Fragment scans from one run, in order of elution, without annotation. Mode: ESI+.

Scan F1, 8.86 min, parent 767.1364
(167.0573,1)
(168.0581,1)
(184.0652,1)
(203.1827,1)
(223.0615,1)
(239.0949,1)
(240.0937,1)
(299.0648,2)
(300.0646,1)
(337.2743,2)
(338.2804,1)
(344.9766,1)
(355.0694,1)
(356.0664,1)
(357.0687,1)
(418.9960,2)
(419.9517,1)
(420.0041,1)
(420.9878,2)
(464.2390,1)
(464.2798,1)
(489.0503,1)
(490.0529,1)
(491.0566,1)
(623.5006,2)
(624.5158,1)
(627.5339,1)
(767.1367,100)

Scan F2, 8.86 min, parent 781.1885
(184.0727,1)
(223.0623,2)
(224.0657,1)
(225.0478,1)
(285.0081,1)
(287.0061,1)
(299.0621,2)
(300.0607,1)
(301.0588,1)
(355.0672,4)
(356.0698,3)
(357.0647,3)
(358.0653,1)
(359.0266,1)
(360.0250,1)
(361.0267,1)
(371.0981,1)
(372.1007,1)
(373.0872,1)
(429.0847,1)
(430.0850,1)
(431.0838,1)
(781.1880,100)

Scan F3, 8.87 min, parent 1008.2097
(285.0412,2)
(300.0638,3)
(355.0724,2)
(358.0562,2)
(359.0387,5)
(360.0147,2)
(360.0576,2)
(454.9854,2)
(467.0970,4)
(468.0964,3)
(491.0480,3)
(541.1194,4)
(541.9946,2)
(542.0832,2)
(543.1223,3)
(666.6457,2)
(781.1868,24)
(782.1474,8)
(782.1958,16)
(783.0618,3)
(783.1808,18)
(784.1600,6)
(784.2043,6)
(785.1534,2)
(785.2108,4)
(806.1506,2)
(808.4979,2)
(1008.2121,100)

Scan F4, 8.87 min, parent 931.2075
(220.0402,4)
(223.0600,8)
(224.0588,5)
(285.0091,3)
(290.0421,3)
(299.0652,13)
(300.0588,3)
(301.0562,4)
(303.0217,3)
(305.9807,4)
(326.0614,3)
(355.0292,3)
(355.0674,12)
(356.0742,4)
(357.0402,3)
(357.0699,5)
(358.0713,3)
(359.0141,6)
(360.0326,3)
(371.1043,3)
(429.0766,5)
(431.0818,3)
(625.5004,6)
(626.5419,3)
(781.1915,8)
(782.1714,4)
(929.1968,3)
(931.2121,100)

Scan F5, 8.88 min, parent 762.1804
(167.0555,44)
(168.0563,9)
(184.0738,100)
(185.0775,12)
(223.0620,32)
(225.0350,15)
(239.0942,35)
(285.0130,31)
(299.0609,79)
(300.0589,25)
(301.0573,14)
(303.0171,12)
(344.9750,14)
(355.0665,63)
(356.0694,25)
(357.0672,13)
(359.0249,53)
(360.0292,27)
(361.0255,16)
(371.1023,11)
(415.0277,24)
(418.9977,27)
(420.9950,9)
(429.0916,12)
(475.0050,10)
(486.2605,10)
(489.0613,11)
(623.4999,15)

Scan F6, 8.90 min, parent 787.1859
(184.0740,8)
(783.1866,73)
(784.1875,100)
(785.1857,73)
(787.1818,10)

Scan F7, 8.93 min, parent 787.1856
(184.0733,18)
(783.1857,71)
(784.1849,100)
(785.1863,72)
(787.1807,9)

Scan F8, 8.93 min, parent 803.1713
(137.0014,4)
(167.0480,9)
(184.0734,28)
(211.0179,4)
(239.0976,4)
(285.0334,20)
(286.0347,6)
(299.0652,8)
(355.0636,9)
(358.9932,7)
(359.0556,58)
(360.0477,12)
(361.0500,7)
(433.0617,4)
(434.0753,4)
(467.0972,81)
(468.1006,30)
(469.0980,23)
(470.1049,5)
(475.0166,4)
(541.1201,100)
(542.1221,59)
(543.0410,6)
(543.1210,35)
(544.1180,10)
(615.0948,4)
(615.1460,9)
(616.1518,4)

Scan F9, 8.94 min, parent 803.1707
(137.0036,9)
(167.0550,9)
(184.0738,55)
(211.0213,9)
(212.0223,7)
(239.0975,8)
(285.0356,25)
(286.0380,12)
(299.0641,7)
(355.0659,17)
(356.0711,6)
(359.0571,51)
(360.0577,18)
(361.0313,8)
(361.0625,8)
(419.0031,6)
(467.1007,91)
(468.1010,39)
(469.0416,6)
(469.1009,34)
(470.0971,8)
(541.1147,100)
(542.1231,44)
(543.1183,45)
(544.1047,6)
(544.1324,9)
(615.1370,8)
(617.1212,5)

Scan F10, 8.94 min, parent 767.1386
(119.0840,2)
(146.9819,2)
(147.1173,2)
(161.1333,4)
(184.0782,13)
(202.1796,2)
(203.1814,4)
(225.0476,2)
(227.0423,2)
(299.0688,2)
(306.2857,3)
(330.2726,3)
(335.2597,3)
(337.2757,3)
(339.2765,3)
(341.3027,6)
(342.3040,3)
(354.9865,2)
(359.0338,3)
(424.1864,3)
(424.2166,9)
(464.2776,6)
(524.2343,2)
(623.4992,8)
(627.5397,3)
(628.5481,5)
(707.1805,3)
(767.1407,100)

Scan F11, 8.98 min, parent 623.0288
(125.9930,8)
(204.9824,8)
(267.9465,8)
(287.9199,7)
(289.9457,14)
(290.9176,9)
(291.9402,8)
(329.9615,12)
(331.9512,13)
(351.9560,14)
(353.9555,10)
(373.9593,9)
(393.9680,31)
(413.9718,20)
(415.9733,26)
(455.9316,8)
(455.9828,24)
(456.9758,8)
(457.9751,8)
(475.9988,36)
(477.9197,9)
(477.9901,47)
(478.9717,9)
(540.0063,100)
(541.0054,20)
(558.0169,43)
(621.0563,8)
(623.0279,88)

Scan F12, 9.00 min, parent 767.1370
(184.0732,6)
(187.1473,6)
(202.1547,6)
(203.1833,7)
(239.0965,9)
(269.2245,10)
(310.3103,6)
(337.2165,8)
(337.2761,13)
(339.2830,8)
(341.3022,12)
(342.3079,8)
(357.0717,8)
(424.2065,14)
(464.2560,6)
(522.1885,6)
(545.2826,7)
(589.4835,28)
(590.4762,18)
(623.4576,9)
(623.5099,14)
(624.5002,7)
(625.5176,7)
(627.5344,23)
(707.1592,10)
(709.1706,7)
(765.5212,14)
(767.1334,100)

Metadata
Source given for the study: animalia
Instrument: maXis
Preparation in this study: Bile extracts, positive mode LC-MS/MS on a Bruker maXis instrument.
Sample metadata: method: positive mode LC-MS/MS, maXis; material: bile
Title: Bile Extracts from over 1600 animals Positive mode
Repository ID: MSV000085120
